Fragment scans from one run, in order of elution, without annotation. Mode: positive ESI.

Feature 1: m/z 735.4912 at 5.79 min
(222.1015 10%) (227.1765 5%) (241.0363 8%) (297.1488 8%) (359.0102 7%) (373.1830 10%) (397.1237 9%) (539.9337 7%)
(567.8115 9%) (573.0400 7%) (638.7156 6%) (692.9837 8%) (732.5363 16%) (735.4853 100%)

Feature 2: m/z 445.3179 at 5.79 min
(95.0810 7%) (101.0699 8%) (131.0870 7%) (140.1731 7%) (161.1012 7%) (167.0357 7%) (303.1777 6%) (341.2044 8%)
(385.0716 6%) (405.1479 7%) (433.1212 7%) (443.2980 7%) (443.3439 10%) (445.3155 100%)

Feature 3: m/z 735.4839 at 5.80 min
(117.0898 15%) (207.0059 9%) (243.1396 10%) (283.7692 18%) (378.2340 10%) (533.9930 8%) (537.9749 7%) (542.0033 7%)
(552.7697 7%) (570.1025 9%) (594.9850 8%) (607.3765 9%) (642.9949 9%) (735.4860 100%)

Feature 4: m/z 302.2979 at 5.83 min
(113.0595 43%) (147.0905 86%) (172.9979 48%) (182.0213 68%) (192.9897 57%) (205.9992 48%) (216.8629 55%) (260.2354 91%)
(266.8775 50%) (271.8405 48%) (273.2108 52%) (284.2672 59%) (285.1913 100%) (300.7819 52%)

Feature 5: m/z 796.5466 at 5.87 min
(166.0711 8%) (288.0718 8%) (331.9512 6%) (384.9656 8%) (388.9885 5%) (415.2725 7%) (524.2034 5%) (557.2673 6%)
(583.0135 5%) (700.2459 6%) (701.9796 8%) (748.9211 6%) (792.5695 6%) (796.5520 100%)

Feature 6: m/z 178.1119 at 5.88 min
(79.0581 50%) (119.0480 100%) (123.0548 45%) (136.9296 50%) (136.9505 34%) (160.0827 41%)

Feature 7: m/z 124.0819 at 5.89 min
(82.9453 100%) (99.9473 63%)

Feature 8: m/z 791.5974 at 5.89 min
(124.0851 45%) (135.1036 39%) (176.1366 45%) (213.1071 42%) (216.2673 49%) (221.9055 38%) (233.1709 39%) (291.1866 44%)
(297.1249 38%) (349.2630 42%) (527.9294 45%) (762.7507 49%) (776.6163 48%) (791.5879 100%)

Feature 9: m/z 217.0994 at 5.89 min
(87.0443 10%) (123.0222 10%) (137.1063 6%) (160.0850 6%) (192.9604 5%) (201.0646 13%) (217.1033 100%)

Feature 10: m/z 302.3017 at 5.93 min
(125.0574 8%) (151.1458 4%) (207.2081 6%) (223.1347 6%) (240.0311 6%) (258.2878 5%) (259.1186 4%) (264.2040 5%)
(280.0103 7%) (283.2823 5%) (284.2756 7%) (294.9169 5%) (302.3061 100%)

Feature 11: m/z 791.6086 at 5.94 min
(117.0908 90%) (304.0548 27%) (323.1016 36%) (349.2607 52%) (359.9182 31%) (379.8770 43%) (577.7552 26%) (590.4689 33%)
(602.0555 44%) (657.0375 46%) (690.3524 27%) (752.8818 31%) (754.3900 28%) (791.5993 100%)

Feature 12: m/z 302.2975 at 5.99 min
(87.0431 29%) (89.0606 34%) (106.0849 100%) (111.0651 32%) (165.0923 41%) (192.9891 37%) (283.1748 40%) (284.2836 32%)
(285.2865 34%)

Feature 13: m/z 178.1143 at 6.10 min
(119.0466 100%) (149.0625 24%)

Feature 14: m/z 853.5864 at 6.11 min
(118.1001 3%) (137.0591 4%) (151.1499 3%) (279.1034 3%) (307.8322 4%) (336.2524 4%) (544.3159 3%) (547.8936 5%)
(551.1960 3%) (752.0027 3%) (849.6243 5%) (850.6277 3%) (851.0312 5%) (853.5908 100%)

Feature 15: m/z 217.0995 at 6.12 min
(145.0640 92%) (157.0954 67%) (158.0724 100%) (162.0152 56%) (169.0743 78%) (177.0123 69%) (195.0248 61%)

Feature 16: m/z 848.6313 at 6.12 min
(117.0897 96%) (135.0733 51%) (175.0052 46%) (188.0262 42%) (231.1038 49%) (258.8611 49%) (318.8174 46%) (325.9356 49%)
(331.0421 53%) (457.2478 47%) (465.3443 63%) (767.0787 42%) (811.0420 53%) (848.6369 100%)

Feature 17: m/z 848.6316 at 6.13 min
(117.0926 28%) (133.0991 14%) (179.0615 16%) (328.0218 18%) (337.2450 16%) (361.2847 14%) (366.1481 15%) (411.9983 16%)
(437.1813 14%) (464.7235 17%) (480.1872 18%) (769.4370 14%) (805.9731 16%) (848.6364 100%)

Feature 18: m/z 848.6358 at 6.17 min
(117.0862 49%) (118.0840 23%) (233.1764 40%) (277.0246 24%) (349.2548 21%) (542.9712 17%) (662.7960 24%) (682.1667 18%)
(710.2316 17%) (831.5838 40%) (831.6285 20%) (832.6152 19%) (846.2934 21%) (848.6362 100%)

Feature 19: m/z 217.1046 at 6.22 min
(133.0726 8%) (151.9319 5%) (153.9306 4%) (175.0922 6%) (175.1135 5%) (217.1084 100%)

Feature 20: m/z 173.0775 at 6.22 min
(86.0604 11%) (131.0678 12%) (162.0037 11%) (173.0763 100%)

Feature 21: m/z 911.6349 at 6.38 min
(171.0444 2%) (233.1733 2%) (316.1863 3%) (328.9915 2%) (418.2477 2%) (444.7015 3%) (519.3037 4%) (534.2960 3%)
(596.8289 3%) (674.6193 3%) (774.9785 2%) (907.6918 5%) (908.6699 3%) (911.6310 100%)

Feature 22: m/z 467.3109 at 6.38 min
(117.0763 6%) (139.0797 5%) (206.1433 6%) (233.1672 6%) (253.1324 5%) (256.8690 5%) (259.9023 6%) (266.9009 6%)
(311.0779 5%) (313.2074 9%) (314.0748 7%) (444.0817 5%) (465.2439 11%) (467.3155 100%)

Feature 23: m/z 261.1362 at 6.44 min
(115.9497 77%) (148.0317 41%) (200.0232 100%) (201.1108 90%)

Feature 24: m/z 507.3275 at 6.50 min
(133.0998 6%) (135.0002 7%) (171.0637 6%) (207.1084 6%) (209.0746 5%) (254.2453 5%) (321.2406 7%) (382.3120 8%)
(403.1067 7%) (419.2475 5%) (460.3024 5%) (487.1880 7%) (505.3335 22%) (507.3347 100%)

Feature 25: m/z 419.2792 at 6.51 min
(123.1172 6%) (187.0648 5%) (210.0854 7%) (242.2840 4%) (245.0203 5%) (295.1523 5%) (295.1971 6%) (297.1976 6%)
(364.8193 6%) (377.9351 8%) (383.2521 6%) (403.0033 5%) (417.2426 8%) (419.2738 100%)

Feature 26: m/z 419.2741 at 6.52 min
(164.9269 6%) (168.0346 7%) (171.0154 6%) (171.1475 12%) (173.0518 6%) (209.1644 7%) (217.0641 6%) (333.1688 5%)
(361.2288 6%) (363.1606 6%) (367.2681 9%) (388.9358 5%) (401.2363 5%) (419.2768 100%)

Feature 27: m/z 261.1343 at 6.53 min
(160.0899 5%) (195.0628 7%) (261.1307 100%)

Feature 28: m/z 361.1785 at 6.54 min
(98.8865 9%) (119.0145 8%) (123.1153 8%) (133.0350 7%) (143.0525 9%) (173.0653 7%) (173.0893 12%) (186.0576 10%)
(199.1678 8%) (227.1186 8%) (282.1034 8%) (301.1428 10%) (327.2728 9%) (361.1777 100%)

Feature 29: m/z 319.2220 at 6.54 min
(89.0510 8%) (140.9526 6%) (230.0993 8%) (230.1256 8%) (272.0773 6%) (283.2585 13%) (289.1260 8%) (298.9599 6%)
(317.2146 13%) (319.2220 100%)

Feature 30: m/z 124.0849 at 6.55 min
(84.0433 7%) (96.0818 8%) (107.0600 5%) (124.0863 100%)

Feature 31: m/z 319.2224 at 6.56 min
(100.0315 7%) (155.0370 8%) (220.1241 7%) (242.2871 8%) (285.1653 5%) (317.2187 12%) (319.2225 100%)

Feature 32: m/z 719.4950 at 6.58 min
(221.1348 10%) (417.0167 6%) (420.3250 6%) (443.2192 7%) (449.5252 7%) (469.0687 8%) (506.3357 11%) (519.2560 7%)
(572.1183 7%) (693.6945 10%) (714.5247 9%) (717.4556 6%) (717.5147 11%) (719.4936 100%)

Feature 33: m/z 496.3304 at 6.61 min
(93.0723 7%) (98.9534 7%) (117.0875 10%) (203.1163 8%) (226.9461 7%) (253.7693 6%) (273.1896 8%) (325.1038 8%)
(367.8341 7%) (437.2904 7%) (439.0730 7%) (443.2425 8%) (489.7172 8%) (496.3298 100%)

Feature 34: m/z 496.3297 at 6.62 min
(117.0917 7%) (157.1107 8%) (178.9548 4%) (183.0309 5%) (184.0702 3%) (199.9022 3%) (224.1227 5%) (265.0298 3%)
(291.1761 4%) (327.2718 3%) (459.1354 5%) (488.2009 7%) (494.5768 4%) (496.3300 100%)

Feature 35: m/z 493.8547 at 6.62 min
(83.0434 53%) (117.0715 40%) (117.0910 66%) (173.0945 49%) (175.1323 54%) (183.2022 34%) (186.1299 100%) (222.8759 31%)
(233.1699 41%) (390.8489 43%) (395.7242 33%) (399.3086 31%) (419.2278 31%) (437.2236 50%)

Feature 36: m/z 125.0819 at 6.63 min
(83.0580 46%) (102.9723 100%)

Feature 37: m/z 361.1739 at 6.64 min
(95.0831 6%) (133.0325 10%) (147.1132 6%) (187.1474 7%) (251.2299 8%) (319.2054 9%) (327.2631 15%) (328.2548 7%)
(341.2566 14%) (342.2471 13%) (343.2720 7%) (359.1966 8%) (359.3030 9%) (361.1784 100%)

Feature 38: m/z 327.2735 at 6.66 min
(77.0051 9%) (83.0872 7%) (95.0166 18%) (111.1122 6%) (134.0854 6%) (138.9052 5%) (212.1759 4%) (221.0346 5%)
(227.1645 4%) (257.7367 6%) (267.2482 4%) (309.2672 6%) (310.3062 8%) (327.2702 100%)

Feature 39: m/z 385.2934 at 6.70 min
(143.0116 5%) (145.1050 5%) (168.0373 6%) (202.1075 5%) (219.1278 7%) (240.1445 6%) (241.1214 5%) (243.9554 5%)
(278.2167 5%) (316.9816 7%) (336.2360 6%) (383.2418 13%) (383.2804 6%) (385.2894 100%)

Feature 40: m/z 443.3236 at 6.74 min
(193.0249 77%) (230.2153 100%) (252.0246 68%) (278.9967 100%) (318.2471 77%) (337.1917 90%) (342.8306 77%) (390.8030 58%)

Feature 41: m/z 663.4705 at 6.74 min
(102.0735 6%) (131.9748 6%) (297.8944 5%) (305.2538 6%) (365.0834 6%) (382.3381 6%) (408.2870 5%) (500.8024 4%)
(565.7452 4%) (574.6589 5%) (617.3439 7%) (622.0290 5%) (658.7950 5%) (663.4681 100%)

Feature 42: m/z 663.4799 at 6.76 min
(80.9506 88%) (126.0208 55%) (133.0815 67%) (137.0085 67%) (197.1483 100%) (201.9585 67%) (242.2848 70%) (252.2382 79%)
(355.2103 61%) (387.2404 73%) (421.0854 76%) (522.4982 91%) (582.5516 82%) (603.8997 70%)

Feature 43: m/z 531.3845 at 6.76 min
(120.9588 4%) (121.0624 4%) (137.1327 4%) (160.9569 4%) (214.0018 5%) (215.0809 3%) (231.0661 4%) (236.8500 5%)
(254.0948 3%) (328.2565 4%) (363.1652 3%) (452.0610 5%) (470.2759 3%) (531.3871 100%)

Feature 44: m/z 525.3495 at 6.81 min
(89.0607 29%) (99.1126 33%) (117.0891 71%) (118.0938 27%) (175.1335 31%) (177.1064 39%) (287.9380 30%) (327.1620 26%)
(375.3951 29%) (447.8150 29%) (471.3926 24%) (509.4026 100%) (510.4011 51%) (520.7925 24%)

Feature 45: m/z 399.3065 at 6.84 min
(145.0422 3%) (152.0198 2%) (154.1180 2%) (199.0707 2%) (225.0849 2%) (272.2156 2%) (311.9507 2%) (315.2948 2%)
(325.1782 2%) (355.3036 2%) (367.0081 3%) (397.2657 2%) (397.3271 4%) (399.3077 100%)

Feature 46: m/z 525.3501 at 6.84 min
(81.0279 7%) (117.0908 9%) (150.0780 5%) (158.9645 5%) (164.9292 5%) (186.1247 10%) (221.1384 7%) (227.0130 5%)
(462.2577 6%) (510.4095 8%) (515.3563 5%) (523.2609 7%) (523.4439 5%) (525.3486 100%)

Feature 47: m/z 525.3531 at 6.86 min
(133.0823 8%) (154.0511 4%) (205.1001 5%) (213.1078 4%) (244.1647 5%) (264.2021 9%) (270.9501 5%) (309.1094 5%)
(327.1537 4%) (327.2016 10%) (407.0891 6%) (460.2361 4%) (509.4124 10%) (525.3516 100%)

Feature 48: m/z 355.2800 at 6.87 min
(75.0250 6%) (85.1027 6%) (95.0143 6%) (97.1021 6%) (107.0556 4%) (121.0694 3%) (127.0970 6%) (147.0835 6%)
(249.2321 3%) (313.2993 5%) (331.3021 35%) (332.2944 4%) (332.3252 4%) (355.2824 100%)

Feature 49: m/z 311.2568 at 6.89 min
(83.9287 7%) (138.0034 8%) (197.0727 8%) (290.8490 4%) (291.0826 5%) (293.0290 7%) (309.1302 7%) (311.2547 100%)

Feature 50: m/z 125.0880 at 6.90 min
(83.0620 83%) (97.0769 100%)

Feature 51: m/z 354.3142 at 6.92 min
(75.0261 26%) (97.1031 34%) (131.0889 24%) (134.9710 21%) (149.0984 38%) (221.1396 39%) (271.2619 27%) (286.2738 21%)
(313.2930 61%) (329.2876 26%) (331.3043 100%) (332.3087 56%) (332.7995 20%) (349.3133 23%)

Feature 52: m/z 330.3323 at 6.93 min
(91.0544 92%) (124.0879 58%) (143.0848 48%) (161.1288 42%) (176.9047 74%) (218.8658 36%) (231.9234 68%) (236.8764 36%)
(249.2632 100%) (274.1206 44%) (311.3162 48%) (312.0169 46%) (315.2881 80%) (328.1975 48%)

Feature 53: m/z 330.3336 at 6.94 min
(95.0128 3%) (107.0911 4%) (143.0721 5%) (166.1007 4%) (168.0319 4%) (207.1063 4%) (212.0826 4%) (220.0462 4%)
(240.2720 4%) (245.0728 4%) (265.1064 4%) (283.8326 4%) (328.2671 10%) (330.3374 100%)

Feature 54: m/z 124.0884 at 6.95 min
(82.0641 5%) (106.0296 3%) (107.0588 3%) (124.0862 100%)

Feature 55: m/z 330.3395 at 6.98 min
(88.0718 6%) (139.0560 7%) (151.0986 9%) (168.8648 12%) (202.1305 6%) (207.1263 6%) (229.9369 6%) (239.1071 5%)
(247.2458 8%) (310.2957 5%) (313.3246 8%) (314.0697 6%) (328.3201 6%) (330.3390 100%)

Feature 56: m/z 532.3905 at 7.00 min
(117.0914 100%) (118.0965 41%) (129.0631 26%) (168.0381 29%) (174.8555 23%) (175.1285 68%) (176.1402 40%) (200.0866 28%)
(233.1702 29%) (233.1887 46%) (233.9003 23%) (234.1761 36%) (328.0536 26%) (532.3953 81%)

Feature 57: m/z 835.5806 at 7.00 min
(164.9418 8%) (612.8055 6%) (657.3630 7%) (693.3939 5%) (714.4904 7%) (716.4355 7%) (731.0976 8%) (758.9892 9%)
(824.7922 10%) (830.5621 7%) (832.5820 7%) (832.9058 8%) (833.4548 6%) (835.5809 100%)

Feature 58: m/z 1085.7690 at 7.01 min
(134.0228 74%) (236.1210 74%) (385.1714 63%) (412.2941 63%) (498.9075 71%) (595.3298 57%) (624.7131 74%) (680.4712 60%)
(717.4210 69%) (838.1194 100%) (848.6251 71%) (978.5359 77%) (1021.5981 63%) (1081.8252 71%)

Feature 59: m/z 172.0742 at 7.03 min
(111.0526 12%) (130.0258 21%) (130.0615 100%) (172.0735 23%)

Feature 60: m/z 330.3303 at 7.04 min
(95.0169 57%) (151.0975 60%) (191.0923 43%) (191.1798 62%) (211.1351 48%) (215.0682 55%) (233.1052 55%) (239.2453 62%)
(284.1704 43%) (310.2648 48%) (311.3131 64%) (312.3242 100%) (327.7455 95%) (328.2739 83%)

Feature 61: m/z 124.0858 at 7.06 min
(78.0346 1%) (81.0700 2%) (83.0593 1%) (97.0773 1%) (99.9427 1%) (124.0863 100%)

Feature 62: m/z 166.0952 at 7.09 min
(108.0824 19%) (110.0810 16%) (124.0862 100%) (126.0651 13%)

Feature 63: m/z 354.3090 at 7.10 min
(75.0253 23%) (79.0219 10%) (95.0179 8%) (103.0549 10%) (121.0673 10%) (161.0969 9%) (168.0895 8%) (180.1823 8%)
(207.2495 11%) (295.2830 8%) (313.2928 18%) (314.2818 15%) (331.3031 100%) (350.3132 26%)

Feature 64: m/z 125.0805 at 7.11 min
(84.0816 10%) (116.9702 11%) (125.0791 100%)

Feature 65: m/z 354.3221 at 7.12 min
(75.0245 8%) (97.0659 7%) (97.1007 8%) (99.0224 9%) (113.0823 8%) (117.0728 10%) (313.2951 8%) (314.3014 8%)
(331.3022 100%) (332.3143 8%) (333.3005 12%) (338.3414 13%) (349.3168 20%) (354.3170 54%)

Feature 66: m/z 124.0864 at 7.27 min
(115.9686 2%) (124.0865 100%)

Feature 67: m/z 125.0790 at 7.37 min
(84.0451 91%) (84.0553 100%) (100.9518 66%) (102.9711 63%) (107.0581 74%) (107.1280 83%) (122.8754 91%)

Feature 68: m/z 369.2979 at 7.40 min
(134.9995 7%) (168.0432 9%) (174.9027 7%) (213.1017 9%) (254.2502 9%) (268.2421 9%) (283.0385 9%) (309.2037 7%)
(314.6896 7%) (331.2951 9%) (351.1198 9%) (367.1202 10%) (367.3333 14%) (369.3000 100%)

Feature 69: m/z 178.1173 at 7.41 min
(119.0495 100%) (160.9502 20%)

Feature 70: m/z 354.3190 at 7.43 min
(93.0365 13%) (99.0629 10%) (121.0667 13%) (131.0887 23%) (147.0781 11%) (149.1040 9%) (286.2649 8%) (313.2955 19%)
(315.2887 11%) (331.2990 100%) (332.3108 24%) (333.2936 11%) (349.3119 27%) (354.3192 33%)

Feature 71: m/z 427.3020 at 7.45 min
(135.1112 8%) (164.9229 8%) (173.0405 6%) (245.1288 11%) (311.2958 14%) (353.2632 5%) (366.2043 6%) (371.1519 9%)
(387.2455 8%) (411.2532 7%) (425.3210 10%) (427.3004 100%)

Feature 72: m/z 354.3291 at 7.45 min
(75.0277 9%) (113.0743 10%) (117.0728 16%) (122.0689 9%) (131.0904 15%) (149.0981 15%) (178.0992 10%) (295.2849 11%)
(313.3029 11%) (331.3017 100%) (332.3068 10%) (333.2986 10%) (339.3522 10%) (350.2368 10%)

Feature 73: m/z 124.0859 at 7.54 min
(84.0436 2%) (89.0563 3%) (124.0866 100%)

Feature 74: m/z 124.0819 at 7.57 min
(83.0606 6%) (84.0421 3%) (124.0858 100%)

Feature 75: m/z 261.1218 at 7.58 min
(175.0623 100%) (189.0542 29%) (209.8825 31%) (220.1620 38%) (245.1183 64%)

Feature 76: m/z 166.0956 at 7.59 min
(84.0615 3%) (124.0645 6%) (124.0856 57%) (125.0840 13%) (126.0683 4%) (149.0674 3%) (150.0688 4%) (151.0074 5%)
(151.0627 3%) (166.0966 100%)

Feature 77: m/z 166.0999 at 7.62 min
(83.0586 7%) (84.0421 4%) (124.0874 43%) (125.0799 10%) (142.9673 3%) (148.0899 12%) (150.0681 6%) (150.9906 2%)
(166.0964 100%)

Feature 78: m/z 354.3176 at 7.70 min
(77.0058 13%) (95.0149 19%) (117.0710 17%) (131.0920 21%) (141.1674 8%) (145.1033 10%) (261.2189 10%) (313.2920 21%)
(314.2888 11%) (331.0372 7%) (331.3026 100%) (332.3026 10%) (349.3106 13%) (354.3206 55%)

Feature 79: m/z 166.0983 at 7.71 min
(85.0381 5%) (124.0853 73%) (125.0694 4%) (125.0850 11%) (125.1087 4%) (125.9850 5%) (149.1093 6%) (166.0968 100%)

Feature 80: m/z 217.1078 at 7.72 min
(136.0399 8%) (164.9348 13%) (169.0305 6%) (173.1081 10%) (175.0918 6%) (217.1044 100%)

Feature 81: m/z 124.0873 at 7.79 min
(123.0915 13%) (123.7232 1%) (124.0378 5%) (124.0866 100%)

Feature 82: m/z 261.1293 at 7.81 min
(135.0901 5%) (241.8611 5%) (242.2852 3%) (259.1113 12%) (261.1317 100%)

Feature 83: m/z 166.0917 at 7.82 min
(124.0874 93%) (125.0889 16%) (149.0751 6%) (150.0662 5%) (166.0954 100%)

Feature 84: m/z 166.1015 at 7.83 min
(81.0289 6%) (84.0440 4%) (85.0377 5%) (110.0584 5%) (124.0857 100%) (125.0467 7%) (125.0890 14%) (138.1274 9%)

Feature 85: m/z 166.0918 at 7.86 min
(83.0601 4%) (124.0864 100%) (125.0865 25%) (125.9640 4%) (148.0842 6%)

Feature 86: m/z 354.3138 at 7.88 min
(77.0064 14%) (99.1170 7%) (109.0995 7%) (117.0723 14%) (131.0882 20%) (245.2224 7%) (287.1251 7%) (313.2895 43%)
(314.2964 14%) (331.2546 10%) (331.3026 100%) (332.3025 17%) (333.3073 11%) (349.3115 11%)

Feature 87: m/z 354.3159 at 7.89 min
(75.0236 12%) (77.0068 20%) (95.0149 17%) (103.0559 18%) (111.1188 22%) (113.0778 21%) (117.0732 25%) (147.0813 16%)
(313.2924 32%) (314.2090 15%) (314.2938 12%) (331.3004 100%) (332.3058 41%) (354.3204 54%)

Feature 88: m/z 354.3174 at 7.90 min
(93.0343 4%) (99.0544 6%) (117.0725 10%) (135.0617 5%) (147.0835 8%) (264.1269 5%) (313.2890 23%) (331.2520 5%)
(331.3041 100%) (332.3042 17%) (338.3363 5%) (347.3389 6%) (349.3094 18%) (354.3183 31%)

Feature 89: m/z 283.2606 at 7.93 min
(100.8915 8%) (110.0685 11%) (111.1171 9%) (153.0908 10%) (190.8687 9%) (199.1665 10%) (205.1974 9%) (228.2075 10%)
(259.8943 14%) (260.8667 12%) (265.1447 9%) (271.8164 15%) (276.9397 8%) (283.2628 100%)

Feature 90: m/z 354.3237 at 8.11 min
(93.0350 7%) (95.0155 17%) (117.0722 12%) (131.0895 11%) (147.0814 8%) (149.0990 9%) (253.2134 6%) (295.2789 6%)
(313.2922 31%) (314.2847 11%) (331.3033 100%) (332.3043 20%) (333.2991 7%) (349.3171 13%)

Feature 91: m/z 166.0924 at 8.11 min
(81.0424 6%) (84.0444 6%) (124.0865 100%) (125.0860 14%) (126.0928 6%) (148.0856 12%) (149.0717 4%)

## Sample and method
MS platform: maXis
Study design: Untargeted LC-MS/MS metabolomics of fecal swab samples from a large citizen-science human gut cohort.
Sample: run type: blank
Dataset: AmericanGut3K dataset
Accession: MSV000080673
